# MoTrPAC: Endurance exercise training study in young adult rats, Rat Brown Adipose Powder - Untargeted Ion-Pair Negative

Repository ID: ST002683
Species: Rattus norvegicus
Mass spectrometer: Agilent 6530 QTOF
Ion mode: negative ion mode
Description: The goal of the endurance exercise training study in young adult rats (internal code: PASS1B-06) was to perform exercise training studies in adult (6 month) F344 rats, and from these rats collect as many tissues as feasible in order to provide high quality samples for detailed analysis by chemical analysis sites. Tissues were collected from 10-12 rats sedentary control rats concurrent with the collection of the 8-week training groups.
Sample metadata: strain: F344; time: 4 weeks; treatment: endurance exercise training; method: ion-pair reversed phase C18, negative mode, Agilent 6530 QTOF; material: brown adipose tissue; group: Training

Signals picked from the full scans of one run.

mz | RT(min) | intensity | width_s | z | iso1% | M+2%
377.967 | 12.16 | 4.8e3 | 8 | - | - | -
465.988 | 12.16 | 4.2e3 | 13 | - | - | -
729.775 | 12.16 | 4.0e3 | 12 | - | - | -
380.942 | 12.16 | 3.0e3 | 8 | - | - | -
386.959 | 12.16 | 2.9e3 | 8 | - | - | -
541.973 | 12.16 | 2.8e3 | 5 | - | - | -
539.001 | 12.16 | 2.7e3 | 8 | - | - | -
889.062 | 12.16 | 2.1e3 | 6 | - | - | -
858.131 | 12.18 | 4.2e3 | 6 | 1 | 30 | -
559.821 | 12.18 | 4.1e3 | 9 | - | - | -
389.866 | 12.18 | 2.7e3 | 10 | - | - | -
808.028 | 12.18 | 2.7e3 | 8 | - | - | -
899.731 | 12.18 | 2.6e3 | 19 | - | - | -
474.842 | 12.19 | 3.2e3 | 10 | - | - | -
395.882 | 12.23 | 7.0e3 | 23 | - | - | -
565.838 | 12.23 | 5.8e3 | 25 | - | - | -
243.900 | 12.23 | 2.5e3 | 19 | - | - | -
389.241 | 12.24 | 4.7e3 | 8 | - | - | -
234.977 | 12.26 | 2.5e3 | 12 | - | - | -
984.708 | 12.26 | 2.4e3 | 20 | - | - | -
424.050 | 12.26 | 2.0e3 | 9 | - | - | -
143.992 | 12.28 | 3.2e3 | 20 | - | - | -
848.149 | 12.28 | 2.7e3 | 6 | 1 | 29 | -
341.003 | 12.28 | 2.0e3 | 27 | - | - | -
119.036 | 12.28 | 2.0e3 | 12 | - | - | -
449.016 | 12.28 | 2.0e3 | 13 | - | - | -
427.355 | 12.29 | 2.1e3 | 9 | - | - | -
480.860 | 12.31 | 4.8e3 | 26 | - | - | -
430.329 | 12.31 | 3.8e3 | 5 | 1 | 23 | -
276.993 | 12.31 | 2.2e3 | 14 | - | - | -
380.281 | 12.31 | 2.0e3 | 5 | - | - | -
242.177 | 12.33 | 2.3e3 | 5 | - | - | -
513.020 | 12.34 | 2.1e3 | 18 | - | - | -
210.151 | 12.36 | 7.3e3 | 7 | - | - | -
650.815 | 12.36 | 4.8e3 | 38 | - | - | -
408.056 | 12.38 | 4.7e3 | 5 | 1 | 25 | 54
735.792 | 12.38 | 4.2e3 | 51 | - | - | -
990.724 | 12.38 | 3.0e3 | 54 | - | - | -
820.769 | 12.41 | 4.2e3 | 41 | - | - | -
1075.702 | 12.41 | 2.6e3 | 65 | - | - | -
387.025 | 12.41 | 2.6e3 | 21 | - | - | -
748.153 | 12.44 | 2.6e3 | 5 | - | - | -
1094.080 | 12.46 | 2.6e3 | 6 | 1 | 34 | -
833.131 | 12.46 | 2.4e3 | 5 | - | - | -
918.109 | 12.46 | 2.2e3 | 6 | - | - | -
1003.086 | 12.46 | 2.0e3 | 7 | - | - | -
850.165 | 12.48 | 6.3e3 | 8 | 1 | 42 | 19
924.125 | 12.48 | 3.7e3 | 6 | - | - | -
1009.103 | 12.48 | 3.1e3 | 6 | 1 | 36 | -
872.147 | 12.48 | 2.5e3 | 6 | - | - | -
1179.057 | 12.48 | 2.0e3 | 6 | - | - | -
437.026 | 12.53 | 2.4e3 | 8 | - | - | -
431.029 | 12.56 | 2.2e3 | 22 | - | - | -
481.018 | 12.56 | 2.2e3 | 17 | - | - | -
447.025 | 12.58 | 2.4e3 | 28 | - | - | -
431.022 | 12.58 | 2.2e3 | 22 | - | - | -
294.984 | 12.61 | 2.3e3 | 8 | - | - | -
230.988 | 12.61 | 2.0e3 | 9 | - | - | -
415.020 | 12.63 | 2.0e3 | 19 | - | - | -
575.026 | 12.63 | 2.0e3 | 8 | - | - | -
445.015 | 12.64 | 2.4e3 | 11 | - | - | -
581.033 | 12.64 | 2.0e3 | 7 | - | - | -
514.284 | 12.66 | 4.1e3 | 6 | 1 | 38 | -
484.375 | 12.66 | 3.2e3 | 6 | 1 | 29 | -
541.029 | 12.66 | 2.1e3 | 13 | - | - | -
454.051 | 12.67 | 3.0e3 | 4 | - | - | -
391.006 | 12.67 | 2.1e3 | 32 | - | - | -
908.206 | 12.69 | 2.5e3 | 5 | - | - | -
387.023 | 12.72 | 2.3e3 | 27 | - | - | -
343.261 | 12.74 | 2.3e3 | 8 | - | - | -
517.024 | 12.74 | 2.1e3 | 20 | - | - | -
501.032 | 12.76 | 2.6e3 | 15 | - | - | -
330.194 | 12.76 | 2.2e3 | 5 | - | - | -
329.192 | 12.77 | 3.3e3 | 6 | - | - | -
487.025 | 12.77 | 3.0e3 | 12 | - | - | -
505.025 | 12.77 | 2.8e3 | 14 | - | - | -
645.037 | 12.77 | 2.1e3 | 8 | - | - | -
599.030 | 12.79 | 2.7e3 | 12 | - | - | -
465.026 | 12.79 | 2.6e3 | 18 | - | - | -
421.014 | 12.79 | 2.3e3 | 10 | - | - | -
639.031 | 12.79 | 2.1e3 | 18 | - | - | -
601.032 | 12.79 | 2.0e3 | 12 | - | - | -
511.037 | 12.81 | 2.4e3 | 8 | - | - | -
373.011 | 12.81 | 2.1e3 | 62 | - | - | -
491.018 | 12.81 | 2.1e3 | 13 | - | - | -
527.028 | 12.81 | 2.0e3 | 28 | - | - | -
543.024 | 12.81 | 1.9e3 | 13 | - | - | -
515.028 | 12.82 | 2.4e3 | 21 | - | - | -
393.009 | 12.82 | 1.9e3 | 14 | - | - | -
481.023 | 12.84 | 2.7e3 | 43 | 1 | 50 | -
629.024 | 12.84 | 2.5e3 | 11 | - | - | -
555.032 | 12.84 | 2.3e3 | 20 | - | - | -
597.034 | 12.84 | 2.1e3 | 4 | - | - | -
443.020 | 12.84 | 2.0e3 | 11 | - | - | -
683.031 | 12.84 | 1.9e3 | 12 | - | - | -
864.181 | 12.86 | 6.7e3 | 7 | 1 | 38 | -
499.024 | 12.86 | 2.6e3 | 28 | - | - | -
631.017 | 12.86 | 2.5e3 | 7 | - | - | -
539.034 | 12.86 | 2.2e3 | 16 | - | - | -
886.161 | 12.86 | 2.2e3 | 6 | - | - | -
425.338 | 12.87 | 3.0e3 | 8 | - | - | -
431.024 | 12.87 | 2.7e3 | 14 | - | - | -
433.012 | 12.87 | 2.6e3 | 22 | - | - | -
527.032 | 12.87 | 2.5e3 | 10 | - | - | -
405.017 | 12.87 | 2.5e3 | 44 | - | - | -
475.027 | 12.87 | 2.2e3 | 13 | - | - | -
401.010 | 12.87 | 2.2e3 | 21 | - | - | -
541.039 | 12.87 | 2.2e3 | 6 | - | - | -
549.029 | 12.89 | 2.9e3 | 13 | - | - | -
431.288 | 12.89 | 2.8e3 | 8 | - | - | -
647.031 | 12.89 | 2.5e3 | 22 | - | - | -
707.025 | 12.89 | 2.2e3 | 8 | - | - | -
681.037 | 12.89 | 2.0e3 | 11 | - | - | -
525.034 | 12.91 | 2.5e3 | 23 | - | - | -
400.245 | 12.91 | 2.4e3 | 6 | - | - | -
737.045 | 12.91 | 2.0e3 | 9 | - | - | -
307.001 | 12.91 | 2.0e3 | 19 | - | - | -
439.012 | 12.91 | 2.0e3 | 9 | - | - | -
617.025 | 12.92 | 2.5e3 | 6 | - | - | -
437.021 | 12.94 | 3.0e3 | 25 | - | - | -
563.028 | 12.94 | 2.8e3 | 22 | - | - | -
625.025 | 12.94 | 2.8e3 | 8 | - | - | -
719.043 | 12.94 | 2.8e3 | 12 | - | - | -
503.023 | 12.94 | 2.5e3 | 4 | - | - | -
553.030 | 12.94 | 2.5e3 | 22 | - | - | -
423.010 | 12.96 | 3.0e3 | 62 | - | - | -
513.027 | 12.96 | 2.9e3 | 29 | - | - | -
1160.680 | 12.96 | 2.4e3 | 22 | - | - | -
413.004 | 12.96 | 2.2e3 | 8 | - | - | -
115.921 | 12.97 | 4.2e3 | 68 | - | - | -
643.031 | 12.97 | 3.2e3 | 11 | - | - | -
543.034 | 12.97 | 2.5e3 | 25 | - | - | -
541.032 | 12.97 | 2.2e3 | 11 | - | - | -
469.021 | 12.99 | 3.6e3 | 29 | 1 | 30 | -
535.024 | 12.99 | 2.9e3 | 14 | - | - | -
479.021 | 12.99 | 2.8e3 | 20 | - | - | -
558.328 | 13.01 | 6.6e3 | 5 | 1 | 28 | -
531.022 | 13.01 | 3.7e3 | 54 | - | - | -
441.008 | 13.01 | 2.7e3 | 17 | - | - | -
657.037 | 13.01 | 2.6e3 | 6 | - | - | -
521.025 | 13.01 | 2.6e3 | 22 | - | - | -
938.140 | 13.01 | 2.3e3 | 6 | - | - | -
477.027 | 13.01 | 2.2e3 | 37 | - | - | -
1023.116 | 13.01 | 2.1e3 | 6 | - | - | -
555.354 | 13.01 | 2.1e3 | 5 | - | - | -
339.002 | 13.01 | 1.9e3 | 7 | - | - | -
425.013 | 13.01 | 1.9e3 | 9 | - | - | -
428.277 | 13.02 | 4.5e3 | 5 | - | - | -
455.015 | 13.02 | 3.4e3 | 53 | - | - | -
391.002 | 13.02 | 2.3e3 | 30 | - | - | -
539.028 | 13.02 | 2.3e3 | 9 | - | - | -
507.032 | 13.02 | 2.2e3 | 15 | - | - | -
699.032 | 13.04 | 2.8e3 | 11 | - | - | -
415.013 | 13.04 | 2.1e3 | 9 | - | - | -
465.019 | 13.06 | 3.5e3 | 29 | - | - | -
657.029 | 13.06 | 3.5e3 | 16 | - | - | -
515.027 | 13.06 | 3.1e3 | 12 | - | - | -
447.019 | 13.06 | 2.7e3 | 20 | - | - | -
475.018 | 13.06 | 2.6e3 | 25 | - | - | -
843.043 | 13.06 | 2.1e3 | 13 | - | - | -
363.005 | 13.06 | 2.0e3 | 33 | - | - | -
459.012 | 13.07 | 2.6e3 | 31 | - | - | -
343.261 | 13.07 | 2.4e3 | 6 | - | - | -
417.012 | 13.07 | 2.2e3 | 13 | - | - | -
381.004 | 13.07 | 2.0e3 | 37 | - | - | -
431.017 | 13.07 | 1.9e3 | 15 | - | - | -
553.023 | 13.09 | 3.3e3 | 7 | 1 | 51 | -
449.019 | 13.09 | 2.9e3 | 47 | - | - | -
685.033 | 13.09 | 2.9e3 | 18 | - | - | -
771.033 | 13.09 | 2.9e3 | 20 | - | - | -
437.014 | 13.09 | 2.7e3 | 20 | - | - | -
576.030 | 13.09 | 2.3e3 | 20 | - | - | -
461.015 | 13.09 | 2.2e3 | 12 | - | - | -
616.034 | 13.09 | 2.1e3 | 13 | - | - | -
143.108 | 13.11 | 5.4e3 | 5 | - | - | -
401.338 | 13.11 | 3.9e3 | 6 | - | - | -
527.024 | 13.11 | 3.4e3 | 16 | - | - | -
332.183 | 13.11 | 3.2e3 | 5 | - | - | -
485.021 | 13.11 | 2.7e3 | 29 | - | - | -
457.011 | 13.11 | 2.7e3 | 25 | - | - | -
851.053 | 13.11 | 2.1e3 | 10 | - | - | -
608.024 | 13.11 | 1.9e3 | 9 | - | - | -
385.271 | 13.12 | 5.0e3 | 6 | - | - | -
501.020 | 13.12 | 3.1e3 | 16 | - | - | -
497.026 | 13.12 | 3.1e3 | 27 | - | - | -
493.020 | 13.12 | 3.0e3 | 40 | - | - | -
453.013 | 13.12 | 2.4e3 | 30 | - | - | -
421.011 | 13.12 | 2.2e3 | 17 | - | - | -
251.096 | 13.14 | 8.9e3 | 5 | - | - | -
509.025 | 13.14 | 3.9e3 | 18 | - | - | -
555.025 | 13.14 | 3.4e3 | 17 | 1 | 45 | -
491.016 | 13.14 | 2.9e3 | 16 | - | - | -
588.027 | 13.14 | 2.0e3 | 12 | - | - | -
498.290 | 13.16 | 3.5e3 | 5 | - | - | -
378.154 | 13.17 | 5.3e3 | 5 | - | - | -
375.179 | 13.17 | 4.3e3 | 4 | - | - | -
467.017 | 13.17 | 3.2e3 | 27 | - | - | -
471.018 | 13.17 | 2.9e3 | 27 | - | - | -
501.025 | 13.19 | 3.5e3 | 33 | - | - | -
603.033 | 13.19 | 3.1e3 | 18 | - | - | -
567.024 | 13.21 | 4.0e3 | 33 | - | - | -
401.004 | 13.21 | 2.7e3 | 29 | - | - | -
568.017 | 13.21 | 2.2e3 | 10 | - | - | -
867.046 | 13.21 | 2.0e3 | 22 | - | - | -
624.034 | 13.22 | 2.7e3 | 17 | - | - | -
457.006 | 13.22 | 2.6e3 | 8 | - | - | -
827.040 | 13.22 | 2.6e3 | 5 | - | - | -
425.005 | 13.22 | 2.1e3 | 23 | - | - | -
541.020 | 13.24 | 4.3e3 | 29 | - | - | -
471.008 | 13.24 | 3.0e3 | 7 | - | - | -
525.024 | 13.24 | 2.9e3 | 21 | - | - | -
841.049 | 13.24 | 2.8e3 | 22 | - | - | -
539.021 | 13.24 | 2.8e3 | 13 | - | - | -
507.020 | 13.24 | 2.7e3 | 13 | - | - | -
809.041 | 13.24 | 2.6e3 | 15 | - | - | -
855.051 | 13.24 | 2.4e3 | 48 | - | - | -
433.008 | 13.24 | 2.4e3 | 12 | - | - | -
588.036 | 13.24 | 2.1e3 | 32 | - | - | -
803.040 | 13.26 | 4.0e3 | 19 | - | - | -
543.024 | 13.26 | 3.4e3 | 34 | - | - | -
511.015 | 13.26 | 3.4e3 | 38 | - | - | -
499.016 | 13.26 | 3.1e3 | 53 | - | - | -
479.015 | 13.26 | 3.0e3 | 20 | - | - | -
418.999 | 13.26 | 2.4e3 | 29 | - | - | -
506.234 | 13.26 | 2.4e3 | 5 | - | - | -
642.034 | 13.26 | 2.3e3 | 14 | - | - | -
421.013 | 13.26 | 2.0e3 | 14 | - | - | -
705.039 | 13.27 | 5.1e3 | 40 | - | - | -
551.027 | 13.27 | 5.0e3 | 39 | 1 | 49 | 64
497.018 | 13.27 | 3.5e3 | 22 | - | - | -
484.253 | 13.27 | 3.4e3 | 6 | - | - | -
501.013 | 13.27 | 3.4e3 | 4 | - | - | -
521.013 | 13.27 | 3.3e3 | 35 | - | - | -
481.010 | 13.27 | 3.3e3 | 18 | 1 | 37 | -
839.044 | 13.27 | 2.7e3 | 19 | - | - | -
439.006 | 13.27 | 2.5e3 | 19 | - | - | -
514.016 | 13.27 | 2.2e3 | 26 | - | - | -
622.041 | 13.27 | 2.2e3 | 21 | - | - | -
518.014 | 13.27 | 2.1e3 | 24 | - | - | -
534.021 | 13.27 | 2.1e3 | 18 | - | - | -
487.017 | 13.29 | 4.0e3 | 45 | - | - | -
735.038 | 13.29 | 3.9e3 | 25 | - | - | -
799.042 | 13.29 | 3.7e3 | 20 | - | - | -
815.051 | 13.29 | 3.4e3 | 49 | - | - | -
821.043 | 13.29 | 3.3e3 | 25 | - | - | -
614.032 | 13.29 | 3.1e3 | 23 | - | - | -
936.235 | 13.29 | 3.1e3 | 7 | - | - | -
634.040 | 13.29 | 2.5e3 | 21 | - | - | -
606.032 | 13.29 | 2.3e3 | 32 | - | - | -
867.058 | 13.29 | 2.3e3 | 44 | - | - | -
447.012 | 13.29 | 2.2e3 | 23 | - | - | -
593.028 | 13.31 | 4.4e3 | 51 | - | - | -
561.028 | 13.31 | 4.0e3 | 46 | - | - | -
667.040 | 13.31 | 3.6e3 | 30 | - | - | -
529.020 | 13.31 | 3.5e3 | 65 | - | - | -
473.008 | 13.31 | 3.3e3 | 40 | - | - | -
620.036 | 13.31 | 3.0e3 | 30 | - | - | -
646.036 | 13.31 | 3.0e3 | 25 | - | - | -
831.053 | 13.31 | 2.9e3 | 26 | - | - | -
873.055 | 13.31 | 2.9e3 | 40 | - | - | -
869.061 | 13.31 | 2.8e3 | 43 | - | - | -
564.030 | 13.31 | 2.5e3 | 33 | - | - | -
590.034 | 13.31 | 2.4e3 | 31 | - | - | -
936.178 | 13.31 | 2.3e3 | 7 | - | - | -
766.052 | 13.31 | 2.1e3 | 11 | - | - | -
445.009 | 13.31 | 2.1e3 | 32 | - | - | -
914.196 | 13.32 | 7.0e3 | 7 | 1 | 33 | -
615.034 | 13.32 | 5.7e3 | 19 | 1 | 44 | -
583.028 | 13.32 | 5.5e3 | 46 | 1 | 41 | -
629.033 | 13.32 | 4.9e3 | 34 | - | - | -
797.045 | 13.32 | 3.9e3 | 31 | - | - | -
563.025 | 13.32 | 3.9e3 | 24 | - | - | -
495.015 | 13.32 | 3.2e3 | 25 | - | - | -
525.015 | 13.32 | 3.2e3 | 16 | - | - | -
849.060 | 13.32 | 2.7e3 | 33 | - | - | -
666.038 | 13.32 | 2.4e3 | 19 | - | - | -
500.018 | 13.32 | 2.0e3 | 25 | - | - | -
899.059 | 13.32 | 2.0e3 | 21 | - | - | -
559.023 | 13.34 | 3.6e3 | 61 | - | - | -
527.019 | 13.34 | 3.5e3 | 16 | - | - | -
161.914 | 13.34 | 3.0e3 | 35 | - | - | -
509.016 | 13.34 | 2.9e3 | 19 | - | - | -
441.002 | 13.34 | 2.9e3 | 25 | - | - | -
592.035 | 13.34 | 2.5e3 | 31 | - | - | -
686.043 | 13.34 | 2.5e3 | 30 | - | - | -
604.032 | 13.34 | 2.3e3 | 16 | - | - | -
608.032 | 13.34 | 2.2e3 | 13 | - | - | -
538.021 | 13.34 | 2.1e3 | 29 | - | - | -
569.023 | 13.36 | 5.7e3 | 51 | - | - | -
659.034 | 13.36 | 5.4e3 | 47 | - | - | -
769.047 | 13.36 | 4.4e3 | 42 | - | - | -
779.043 | 13.36 | 3.5e3 | 26 | 1 | 60 | -
768.064 | 13.36 | 1.9e3 | 9 | - | - | -
633.034 | 13.37 | 6.2e3 | 29 | 1 | 52 | 75
601.026 | 13.37 | 6.1e3 | 43 | - | - | -
549.021 | 13.37 | 4.7e3 | 31 | - | - | -
505.015 | 13.37 | 4.6e3 | 56 | - | - | -
703.038 | 13.37 | 4.6e3 | 55 | - | - | -
785.048 | 13.37 | 4.6e3 | 47 | - | - | -
623.031 | 13.37 | 4.5e3 | 45 | - | - | -
803.048 | 13.37 | 4.3e3 | 25 | - | - | -
823.050 | 13.37 | 4.0e3 | 47 | - | - | -
575.028 | 13.37 | 3.8e3 | 39 | - | - | -
465.011 | 13.37 | 2.6e3 | 24 | - | - | -
883.059 | 13.37 | 2.3e3 | 39 | - | - | -
895.051 | 13.37 | 2.1e3 | 14 | - | - | -
663.029 | 13.39 | 5.8e3 | 40 | - | - | -
701.038 | 13.39 | 5.5e3 | 35 | - | - | -
613.026 | 13.39 | 5.4e3 | 59 | - | - | -
639.035 | 13.39 | 5.0e3 | 43 | 1 | 52 | -
681.029 | 13.39 | 4.9e3 | 52 | - | - | -
599.022 | 13.39 | 4.8e3 | 52 | 1 | 56 | -
673.038 | 13.39 | 4.8e3 | 33 | - | - | -
607.029 | 13.39 | 4.7e3 | 40 | 1 | 53 | -
685.037 | 13.39 | 4.7e3 | 38 | - | - | -
519.023 | 13.39 | 4.5e3 | 41 | - | - | -
508.252 | 13.39 | 4.3e3 | 5 | - | - | -
783.054 | 13.39 | 4.2e3 | 43 | - | - | -
547.027 | 13.39 | 3.9e3 | 40 | 1 | 47 | -
545.017 | 13.39 | 3.9e3 | 15 | - | - | -
557.026 | 13.39 | 3.8e3 | 49 | - | - | -
561.022 | 13.39 | 3.8e3 | 9 | - | - | -
517.018 | 13.39 | 3.5e3 | 21 | - | - | -
827.053 | 13.39 | 3.4e3 | 32 | - | - | -
535.017 | 13.39 | 3.4e3 | 36 | - | - | -
598.033 | 13.39 | 3.2e3 | 33 | - | - | -
530.233 | 13.39 | 2.8e3 | 6 | - | - | -
847.056 | 13.39 | 2.7e3 | 45 | - | - | -
826.034 | 13.39 | 2.5e3 | 16 | - | - | -
873.066 | 13.39 | 2.4e3 | 29 | - | - | -
459.008 | 13.39 | 2.4e3 | 11 | - | - | -
584.035 | 13.39 | 2.3e3 | 19 | - | - | -
698.033 | 13.39 | 2.1e3 | 15 | - | - | -
631.025 | 13.41 | 5.5e3 | 49 | - | - | -
643.032 | 13.41 | 5.4e3 | 54 | 1 | 54 | -
699.036 | 13.41 | 5.1e3 | 39 | - | - | -
595.028 | 13.41 | 4.9e3 | 52 | - | - | -
565.026 | 13.41 | 4.7e3 | 36 | 1 | 46 | -
749.046 | 13.41 | 4.5e3 | 53 | - | - | -
589.031 | 13.41 | 4.4e3 | 45 | - | - | -
533.018 | 13.41 | 4.1e3 | 42 | - | - | -
811.055 | 13.41 | 3.8e3 | 44 | - | - | -
475.010 | 13.41 | 3.7e3 | 16 | - | - | -
491.005 | 13.41 | 3.7e3 | 10 | - | - | -
489.011 | 13.41 | 3.6e3 | 19 | - | - | -
825.056 | 13.41 | 3.3e3 | 39 | - | - | -
596.031 | 13.41 | 3.2e3 | 39 | - | - | -
845.051 | 13.41 | 2.6e3 | 18 | - | - | -
532.022 | 13.41 | 2.5e3 | 45 | - | - | -
879.055 | 13.41 | 2.3e3 | 26 | - | - | -
881.062 | 13.41 | 2.3e3 | 49 | - | - | -
610.037 | 13.41 | 2.3e3 | 57 | - | - | -
871.057 | 13.41 | 2.3e3 | 52 | - | - | -
570.027 | 13.41 | 2.1e3 | 27 | - | - | -
556.021 | 13.41 | 2.1e3 | 25 | - | - | -
587.020 | 13.42 | 6.4e3 | 46 | 1 | 46 | -
651.031 | 13.42 | 6.3e3 | 43 | - | - | -
741.040 | 13.42 | 6.0e3 | 54 | - | - | -
739.041 | 13.42 | 4.9e3 | 54 | - | - | -
625.030 | 13.42 | 4.7e3 | 55 | - | - | -
537.020 | 13.42 | 4.7e3 | 50 | - | - | -
655.036 | 13.42 | 4.6e3 | 27 | - | - | -
515.015 | 13.42 | 4.3e3 | 30 | - | - | -
672.045 | 13.42 | 3.2e3 | 46 | - | - | -
628.036 | 13.42 | 3.1e3 | 38 | - | - | -
646.028 | 13.42 | 3.0e3 | 13 | - | - | -
463.005 | 13.42 | 2.7e3 | 28 | - | - | -
580.036 | 13.42 | 2.5e3 | 14 | - | - | -
778.044 | 13.42 | 2.5e3 | 38 | - | - | -
556.013 | 13.42 | 2.5e3 | 21 | - | - | -
859.058 | 13.42 | 2.5e3 | 47 | - | - | -
439.007 | 13.42 | 2.3e3 | 20 | - | - | -
893.065 | 13.42 | 2.1e3 | 27 | - | - | -
574.022 | 13.42 | 2.1e3 | 17 | - | - | -
733.039 | 13.44 | 5.6e3 | 47 | - | - | -
721.039 | 13.44 | 5.1e3 | 54 | - | - | -
755.048 | 13.44 | 4.5e3 | 29 | - | - | -
621.032 | 13.44 | 4.4e3 | 37 | - | - | -
563.018 | 13.44 | 3.9e3 | 28 | - | - | -
781.044 | 13.44 | 3.9e3 | 31 | 1 | 62 | -
571.027 | 13.44 | 3.9e3 | 39 | - | - | -
793.044 | 13.44 | 3.7e3 | 33 | - | - | -
668.032 | 13.44 | 2.9e3 | 37 | - | - | -
578.032 | 13.44 | 2.8e3 | 38 | - | - | -
853.054 | 13.44 | 2.6e3 | 57 | 1 | 67 | -
449.152 | 13.44 | 2.4e3 | 5 | - | - | -
442.292 | 13.44 | 2.3e3 | 4 | - | - | -
857.058 | 13.44 | 2.3e3 | 55 | - | - | -
875.058 | 13.44 | 2.2e3 | 59 | - | - | -
552.016 | 13.44 | 2.1e3 | 26 | - | - | -
604.023 | 13.44 | 2.0e3 | 21 | - | - | -
816.053 | 13.44 | 2.0e3 | 26 | - | - | -
723.041 | 13.46 | 5.8e3 | 49 | - | - | -
665.036 | 13.46 | 5.7e3 | 39 | - | - | -
637.025 | 13.46 | 5.6e3 | 50 | - | - | -
597.026 | 13.46 | 5.5e3 | 52 | - | - | -
611.028 | 13.46 | 5.1e3 | 42 | - | - | -
579.019 | 13.46 | 4.8e3 | 22 | 1 | 56 | 98
555.015 | 13.46 | 4.7e3 | 39 | 3 | 108 | -
458.240 | 13.46 | 4.1e3 | 4 | - | - | -
